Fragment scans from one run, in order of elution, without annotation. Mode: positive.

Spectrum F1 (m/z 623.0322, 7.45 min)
[393.9636,0.233], [413.9699,0.115], [415.9654,0.113], [455.9821,0.183], [475.9892,0.216], [477.9858,0.330], [540.0033,0.777], [541.0054,0.110], [558.0159,0.304], [623.0317,1.000]

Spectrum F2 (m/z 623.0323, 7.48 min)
[331.9430,0.129], [393.9614,0.186], [413.9709,0.125], [415.9665,0.113], [455.9802,0.158], [475.9889,0.205], [477.9854,0.320], [540.0034,0.883], [558.0153,0.275], [623.0314,1.000]

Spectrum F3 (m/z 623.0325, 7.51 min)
[331.9435,0.115], [393.9653,0.187], [413.9695,0.134], [415.9659,0.123], [455.9814,0.158], [475.9896,0.192], [477.9852,0.369], [540.0035,0.851], [558.0140,0.272], [623.0329,1.000]

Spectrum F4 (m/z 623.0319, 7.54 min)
[393.9630,0.193], [413.9708,0.112], [415.9651,0.100], [455.9832,0.152], [475.9897,0.172], [477.9844,0.303], [540.0038,0.927], [541.0070,0.103], [558.0152,0.267], [623.0312,1.000]

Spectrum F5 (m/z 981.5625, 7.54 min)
[333.2346,0.011], [347.0850,0.006], [365.0981,0.008], [679.3292,0.059], [680.3343,0.022], [705.3501,0.029], [706.3481,0.008], [819.5090,0.019], [820.5168,0.008], [981.5618,1.000]

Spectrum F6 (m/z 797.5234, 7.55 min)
[105.0399,0.146], [107.0552,0.262], [159.0894,0.282], [161.1082,0.155], [173.1095,0.150], [185.1110,0.167], [313.2610,0.270], [333.2306,1.000], [334.2359,0.306], [635.4666,0.200]

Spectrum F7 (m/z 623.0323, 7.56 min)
[331.9429,0.097], [393.9620,0.160], [413.9695,0.128], [415.9665,0.098], [455.9818,0.165], [475.9887,0.173], [477.9862,0.276], [540.0036,0.778], [558.0146,0.243], [623.0320,1.000]

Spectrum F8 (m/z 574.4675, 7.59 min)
[104.0748,0.351], [105.0816,0.055], [132.0767,0.149], [134.9738,0.051], [182.8900,0.045], [184.8666,0.124], [226.9339,0.048], [346.7758,0.099], [572.0317,0.054], [574.4669,1.000]

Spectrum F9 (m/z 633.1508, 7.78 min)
[158.9420,0.027], [184.8663,0.071], [226.8570,0.030], [284.7949,0.030], [301.0480,0.039], [329.2298,0.042], [347.7789,0.028], [357.0576,0.037], [633.1488,1.000]

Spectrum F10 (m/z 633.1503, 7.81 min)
[184.8679,0.011], [223.0473,0.011], [225.0482,0.008], [284.9984,0.009], [301.0443,0.010], [346.7781,0.008], [355.0610,0.015], [357.0585,0.009], [362.8455,0.008], [633.1501,1.000]

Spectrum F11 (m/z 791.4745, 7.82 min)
[198.9539,0.039], [284.8022,0.051], [346.7848,0.035], [495.2953,0.031], [515.2573,0.082], [516.2621,0.044], [517.2737,0.332], [518.2722,0.078], [662.0855,0.031], [791.4744,1.000]

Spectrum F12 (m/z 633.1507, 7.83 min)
[162.8812,0.023], [170.0068,0.024], [184.8674,0.082], [284.7987,0.030], [347.7757,0.036], [362.8435,0.025], [449.2270,0.022], [633.1508,1.000]

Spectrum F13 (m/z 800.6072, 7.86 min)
[104.0756,0.311], [105.0794,0.039], [132.0740,0.086], [133.0747,0.026], [158.9367,0.022], [184.0490,0.031], [284.8015,0.066], [416.8014,0.022], [437.1758,0.022], [800.6088,1.000]

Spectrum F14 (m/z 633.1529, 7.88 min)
[80.9153,0.043], [132.9633,0.046], [158.9383,0.059], [184.8692,0.112], [226.9342,0.044], [284.8007,0.065], [633.1509,1.000]

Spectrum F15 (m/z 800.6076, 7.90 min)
[104.0760,0.149], [105.0791,0.037], [132.0745,0.145], [185.8700,0.025], [315.2700,0.022], [320.8427,0.022], [508.6838,0.021], [800.6091,1.000]

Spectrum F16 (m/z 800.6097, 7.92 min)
[104.0764,0.151], [132.0743,0.157], [133.0780,0.018], [178.0861,0.031], [184.8670,0.049], [346.7750,0.019], [544.3492,0.023], [798.5906,0.019], [800.6068,1.000]

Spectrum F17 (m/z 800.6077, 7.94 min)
[104.0762,0.312], [105.0790,0.024], [132.0755,0.113], [178.0874,0.039], [184.0518,0.044], [184.8669,0.058], [200.9324,0.038], [446.7107,0.024], [544.3691,0.025], [800.6095,1.000]

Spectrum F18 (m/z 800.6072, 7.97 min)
[104.0751,0.172], [132.0736,0.056], [184.8675,0.022], [190.0258,0.017], [226.9322,0.023], [284.8020,0.018], [320.8521,0.029], [472.3452,0.021], [798.5959,0.021], [800.6058,1.000]

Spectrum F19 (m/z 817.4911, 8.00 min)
[184.8673,0.009], [243.0663,0.015], [355.0586,0.010], [515.2590,0.173], [516.2613,0.030], [543.2909,0.120], [544.2967,0.053], [545.3010,0.013], [591.4947,0.019], [817.4905,1.000]

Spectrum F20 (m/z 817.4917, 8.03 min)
[284.8004,0.109], [299.0469,0.076], [342.7636,0.102], [515.2540,0.166], [543.2923,0.190], [579.2761,0.087], [591.4991,0.285], [592.4948,0.102], [763.5194,0.122], [817.4933,1.000]

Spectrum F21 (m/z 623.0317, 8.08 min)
[393.9627,0.147], [413.9687,0.106], [415.9659,0.087], [455.9830,0.171], [475.9892,0.172], [477.9852,0.299], [540.0032,0.857], [541.0059,0.102], [558.0159,0.271], [623.0318,1.000]

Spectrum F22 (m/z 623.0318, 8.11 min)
[393.9631,0.206], [413.9697,0.133], [415.9655,0.134], [455.9829,0.176], [475.9887,0.176], [477.9854,0.343], [540.0038,0.931], [541.0070,0.104], [558.0150,0.319], [623.0319,1.000]

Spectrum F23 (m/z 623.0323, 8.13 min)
[331.9419,0.108], [393.9631,0.220], [413.9684,0.117], [415.9664,0.129], [455.9836,0.184], [475.9886,0.177], [477.9851,0.299], [540.0035,0.853], [558.0141,0.263], [623.0317,1.000]

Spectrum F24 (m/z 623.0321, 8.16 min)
[393.9622,0.223], [413.9704,0.137], [415.9663,0.115], [455.9795,0.149], [475.9892,0.204], [477.9837,0.328], [540.0037,0.959], [541.0087,0.106], [558.0150,0.293], [623.0317,1.000]

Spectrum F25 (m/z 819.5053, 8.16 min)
[284.8008,0.044], [333.2342,0.029], [517.2717,0.233], [518.2733,0.055], [543.2920,0.137], [544.3001,0.029], [591.5023,0.041], [592.5031,0.025], [763.5168,0.063], [819.5061,1.000]

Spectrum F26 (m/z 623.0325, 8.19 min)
[331.9435,0.098], [393.9632,0.207], [413.9698,0.150], [415.9665,0.118], [455.9811,0.185], [475.9885,0.197], [477.9846,0.360], [540.0044,0.962], [558.0137,0.288], [623.0317,1.000]

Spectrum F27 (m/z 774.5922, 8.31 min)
[104.0772,0.155], [132.0751,0.095], [184.0538,0.064], [184.8662,0.090], [200.9310,0.062], [218.9084,0.053], [284.7987,0.099], [285.8025,0.049], [774.5906,1.000]

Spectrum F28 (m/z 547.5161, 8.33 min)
[184.8685,0.132], [210.1652,1.000], [211.1691,0.094], [216.9071,0.048], [227.1947,0.217], [252.8596,0.090], [284.8007,0.069], [320.8559,0.044], [513.4703,0.044], [545.3526,0.051]

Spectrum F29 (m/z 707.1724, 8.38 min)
[184.8667,0.132], [200.9325,0.049], [225.0300,0.025], [284.7992,0.059], [346.7773,0.039], [352.7890,0.041], [358.0569,0.028], [566.8580,0.022], [705.5620,0.021], [707.1714,1.000]

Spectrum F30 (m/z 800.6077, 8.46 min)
[86.0625,0.011], [104.0761,0.222], [105.0781,0.015], [132.0740,0.091], [178.0873,0.025], [226.9349,0.012], [284.7981,0.018], [352.7914,0.017], [447.7056,0.013], [800.6066,1.000]

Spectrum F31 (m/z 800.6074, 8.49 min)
[104.0757,0.212], [132.0738,0.118], [133.0771,0.014], [178.0864,0.027], [184.8672,0.024], [226.9339,0.017], [284.7952,0.019], [285.8001,0.014], [446.7115,0.014], [800.6077,1.000]

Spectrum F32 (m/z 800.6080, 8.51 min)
[86.0618,0.016], [104.0755,0.171], [132.0738,0.121], [178.0845,0.017], [184.8687,0.021], [200.9378,0.014], [284.8006,0.018], [346.7761,0.022], [544.3525,0.012], [800.6071,1.000]

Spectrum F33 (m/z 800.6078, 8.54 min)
[86.0633,0.012], [104.0762,0.220], [132.0745,0.093], [162.0512,0.014], [178.0831,0.027], [284.7989,0.013], [352.7916,0.014], [797.5292,0.018], [798.5281,0.014], [800.6098,1.000]

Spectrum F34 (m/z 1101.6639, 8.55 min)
[226.9345,0.032], [284.8014,0.050], [311.1252,0.030], [369.7903,0.028], [684.5683,0.027], [1101.6617,1.000]

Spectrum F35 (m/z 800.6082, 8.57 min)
[104.0758,0.188], [105.0783,0.017], [132.0740,0.103], [178.0851,0.017], [184.0486,0.014], [284.7951,0.017], [544.3685,0.017], [797.5148,0.029], [798.5250,0.029], [800.6055,1.000]

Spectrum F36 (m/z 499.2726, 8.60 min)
[80.9137,0.068], [158.9398,0.039], [162.8821,0.040], [184.8676,0.107], [226.9350,0.068], [252.8622,0.044], [284.8002,0.090], [285.7958,0.048], [346.7823,0.055], [499.2724,1.000]

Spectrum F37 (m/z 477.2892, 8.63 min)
[90.9424,0.101], [147.0925,0.101], [184.8652,0.099], [253.0268,1.000], [254.0307,0.146], [271.0379,0.098], [309.0934,0.579], [310.0949,0.125], [365.1602,0.351], [366.1621,0.141]

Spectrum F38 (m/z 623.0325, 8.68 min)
[393.9628,0.189], [413.9710,0.142], [415.9682,0.103], [455.9824,0.150], [475.9906,0.190], [477.9860,0.325], [540.0043,0.821], [541.0051,0.102], [558.0157,0.268], [623.0319,1.000]

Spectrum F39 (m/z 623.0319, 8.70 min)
[393.9626,0.188], [413.9700,0.148], [415.9660,0.128], [455.9823,0.183], [475.9891,0.231], [477.9851,0.324], [540.0046,0.891], [541.0070,0.113], [558.0163,0.259], [623.0321,1.000]

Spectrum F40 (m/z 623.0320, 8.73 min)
[331.9417,0.094], [393.9632,0.181], [413.9706,0.121], [415.9665,0.117], [455.9820,0.165], [475.9886,0.251], [477.9852,0.308], [540.0037,0.820], [558.0143,0.306], [623.0316,1.000]

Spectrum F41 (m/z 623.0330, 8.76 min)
[331.9433,0.091], [393.9626,0.207], [413.9701,0.110], [415.9633,0.092], [455.9858,0.159], [475.9893,0.196], [477.9857,0.297], [540.0037,0.901], [558.0152,0.288], [623.0319,1.000]

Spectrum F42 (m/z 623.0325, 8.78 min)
[393.9634,0.199], [413.9713,0.134], [415.9657,0.134], [455.9810,0.181], [475.9897,0.181], [477.9851,0.362], [540.0041,1.000], [541.0079,0.104], [558.0159,0.301], [623.0324,0.999]

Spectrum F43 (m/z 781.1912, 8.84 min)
[184.8652,0.026], [223.0401,0.026], [284.8017,0.072], [299.0523,0.037], [342.7589,0.047], [355.0584,0.079], [356.0587,0.037], [357.0615,0.028], [361.0194,0.029], [781.1915,1.000]

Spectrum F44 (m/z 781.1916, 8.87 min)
[80.9123,0.029], [216.9059,0.038], [223.0486,0.029], [284.7996,0.045], [284.9909,0.029], [355.0609,0.034], [356.0603,0.073], [357.0577,0.030], [779.5388,0.031], [781.1913,1.000]

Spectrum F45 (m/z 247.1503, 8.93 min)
[124.0589,1.000], [125.0607,0.057], [135.9447,0.088], [148.0609,0.127], [165.0912,0.127], [194.8497,0.051], [230.1198,0.062]

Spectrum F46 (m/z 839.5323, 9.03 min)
[184.8670,0.032], [200.9285,0.026], [216.9071,0.024], [284.7970,0.050], [511.2838,0.139], [512.2853,0.031], [583.2834,0.063], [663.5178,0.029], [664.5037,0.031], [839.5309,1.000]

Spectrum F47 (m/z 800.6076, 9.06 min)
[104.0751,0.220], [105.0819,0.013], [132.0744,0.088], [158.9409,0.014], [178.0846,0.016], [226.9299,0.018], [342.7656,0.014], [472.3596,0.011], [544.3622,0.013], [800.6077,1.000]

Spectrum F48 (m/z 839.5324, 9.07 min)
[158.9397,0.052], [170.0077,0.051], [226.9310,0.051], [284.7979,0.047], [342.7617,0.047], [511.2859,0.155], [583.2817,0.114], [584.2971,0.075], [663.4970,0.055], [839.5345,1.000]

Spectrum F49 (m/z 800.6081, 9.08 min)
[104.0754,0.221], [132.0755,0.087], [158.9394,0.017], [178.0858,0.027], [184.8683,0.012], [226.9344,0.014], [284.8030,0.018], [342.7605,0.020], [472.3601,0.012], [800.6071,1.000]

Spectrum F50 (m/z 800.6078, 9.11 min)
[104.0753,0.178], [105.0794,0.014], [132.0745,0.059], [178.0833,0.028], [226.9310,0.009], [284.8051,0.012], [472.3593,0.019], [544.3669,0.013], [562.3691,0.010], [800.6069,1.000]

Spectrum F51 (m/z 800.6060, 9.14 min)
[104.0756,0.307], [105.0826,0.011], [132.0747,0.099], [133.0801,0.018], [158.9393,0.015], [178.0854,0.023], [216.9059,0.013], [226.9330,0.015], [472.3569,0.019], [800.6077,1.000]

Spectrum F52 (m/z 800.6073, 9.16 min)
[104.0757,0.221], [105.0788,0.023], [132.0735,0.034], [158.9378,0.015], [178.0835,0.010], [223.0463,0.008], [226.9334,0.022], [284.7986,0.014], [490.3664,0.008], [800.6088,1.000]

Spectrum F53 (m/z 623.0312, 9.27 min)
[331.9426,0.096], [351.9495,0.114], [393.9630,0.220], [413.9691,0.134], [455.9790,0.151], [475.9894,0.171], [477.9848,0.338], [540.0034,0.856], [558.0148,0.301], [623.0316,1.000]

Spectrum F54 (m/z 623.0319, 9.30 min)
[331.9424,0.085], [393.9634,0.193], [413.9708,0.128], [455.9808,0.155], [475.9883,0.192], [477.9848,0.388], [540.0040,0.849], [541.0053,0.116], [558.0139,0.264], [623.0316,1.000]

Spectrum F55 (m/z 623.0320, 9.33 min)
[393.9648,0.175], [413.9670,0.180], [415.9667,0.109], [455.9826,0.147], [475.9909,0.166], [477.9855,0.326], [540.0032,1.000], [541.0062,0.104], [558.0142,0.358], [623.0320,1.000]

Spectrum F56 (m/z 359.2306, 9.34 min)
[90.9444,0.094], [184.8659,0.124], [357.1851,0.055], [359.2307,1.000]

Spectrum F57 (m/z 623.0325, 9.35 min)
[331.9418,0.101], [393.9638,0.244], [413.9706,0.120], [455.9830,0.154], [475.9861,0.178], [477.9849,0.368], [540.0042,0.789], [541.0043,0.089], [558.0159,0.242], [623.0307,1.000]

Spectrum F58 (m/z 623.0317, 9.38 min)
[331.9473,0.104], [351.9474,0.109], [393.9618,0.198], [415.9660,0.124], [455.9836,0.155], [475.9895,0.207], [477.9846,0.303], [540.0029,0.890], [558.0151,0.325], [623.0307,1.000]

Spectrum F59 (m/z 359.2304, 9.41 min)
[90.9430,0.076], [132.9600,0.051], [184.8670,0.110], [357.1888,0.095], [359.2299,1.000]

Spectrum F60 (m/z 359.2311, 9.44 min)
[90.9430,0.124], [177.0667,0.052], [184.8672,0.141], [357.1897,0.067], [359.2314,1.000]

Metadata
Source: Cyanobacteria
MS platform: maXis
This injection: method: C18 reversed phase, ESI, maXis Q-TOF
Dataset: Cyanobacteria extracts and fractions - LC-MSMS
